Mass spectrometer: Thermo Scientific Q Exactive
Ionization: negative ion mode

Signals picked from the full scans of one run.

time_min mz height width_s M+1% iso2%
14.66 426.960 2.0e5 11 - -
14.66 352.212 1.8e5 12 - -
14.66 365.031 1.5e5 28 - -
14.66 548.956 1.1e5 6 - -
14.66 117.001 1.1e5 4 - -
14.66 227.004 8.5e4 10 - -
14.68 236.065 4.5e5 8 - -
14.68 180.037 4.2e5 7 - -
14.68 166.983 4.0e5 10 - -
14.68 381.009 3.7e5 21 - -
14.68 442.992 3.6e5 11 - -
14.68 141.041 2.9e5 6 - -
14.68 265.074 2.1e5 6 - -
14.68 672.969 2.0e5 12 - -
14.68 590.967 1.9e5 10 - -
14.68 137.027 1.7e5 7 - -
14.68 364.060 1.5e5 8 - -
14.68 638.946 1.5e5 6 - -
14.68 282.057 1.5e5 7 - -
14.68 425.004 1.4e5 18 - -
14.68 215.014 1.4e5 8 - -
14.68 263.148 1.4e5 25 - -
14.68 156.998 1.4e5 8 - -
14.68 318.068 1.2e5 22 - -
14.68 268.041 1.2e5 10 - -
14.68 141.123 1.2e5 14 - -
14.68 267.090 1.2e5 7 - -
14.68 140.984 1.1e5 12 - -
14.68 136.991 1.1e5 89 - -
14.68 483.965 9.8e4 7 - -
14.68 140.838 9.5e4 12 - -
14.68 524.966 9.1e4 7 - -
14.68 171.027 8.7e4 10 - -
14.68 212.090 8.1e4 15 - -
14.68 127.040 8.1e4 6 - -
14.68 290.023 4.4e4 8 - -
14.71 598.954 3.3e5 11 - -
14.71 140.993 3.3e5 4 - -
14.71 141.042 2.5e5 8 - -
14.71 524.995 1.5e5 11 - -
14.71 802.952 1.4e5 18 - -
14.71 447.034 1.4e5 6 - -
14.71 494.969 1.2e5 8 - -
14.71 101.006 1.2e5 10 - -
14.71 313.171 1.2e5 8 - -
14.71 101.010 1.0e5 12 - -
14.71 330.999 5.4e4 7 - -
14.73 118.969 3.2e5 21 - -
14.73 343.001 3.0e5 18 - -
14.73 721.957 2.7e5 4 - -
14.73 606.969 2.2e5 7 - -
14.73 688.972 1.8e5 11 - -
14.73 344.809 1.7e5 21 - -
14.73 565.967 1.4e5 10 - -
14.73 350.044 1.3e5 18 - -
14.73 545.014 1.2e5 21 - -
14.73 346.010 5.5e4 8 - -
14.73 557.953 4.7e4 7 - -
14.75 740.977 2.3e5 21 - -
14.75 504.970 2.1e5 12 - -
14.75 340.989 1.3e5 7 - -
14.75 135.050 1.1e5 18 - -
14.75 143.075 1.0e5 11 - -
14.75 140.943 9.7e4 11 - -
14.75 633.977 9.4e4 12 - -
14.75 140.798 6.8e4 10 - -
14.78 140.992 3.8e5 17 - -
14.78 201.020 3.2e5 14 - -
14.78 429.022 2.8e5 25 - -
14.78 884.954 1.9e5 18 - -
14.78 639.955 1.8e5 7 - -
14.78 345.219 1.7e5 26 - -
14.78 754.972 1.5e5 18 - -
14.78 113.993 1.3e5 22 - -
14.78 304.964 4.6e4 8 - -
14.80 576.972 1.7e5 17 - -
14.80 141.039 1.5e5 17 - -
14.80 374.005 1.5e5 8 - -
14.80 225.994 1.4e5 18 - -
14.80 223.057 8.4e4 34 - -
14.80 413.002 6.0e4 10 - -
14.82 822.980 3.5e5 22 - -
14.82 885.963 3.4e5 14 - -
14.82 915.485 2.6e5 19 - -
14.82 823.005 2.4e5 10 - -
14.82 904.983 2.4e5 7 - -
14.82 715.980 2.2e5 17 - -
14.82 203.032 2.0e5 18 - -
14.82 262.877 1.6e5 23 - -
14.82 180.932 8.2e4 18 - -
14.82 763.461 7.7e4 10 - -
14.82 111.008 7.6e4 12 - -
14.82 720.949 7.2e4 11 - -
14.82 589.010 6.5e4 11 - -
14.84 545.971 3.7e5 15 - -
14.84 512.985 3.5e5 24 - -
14.84 955.985 3.3e5 8 70 -
14.84 592.027 3.1e5 23 - -
14.84 710.479 2.7e5 20 - -
14.84 729.975 2.3e5 10 - -
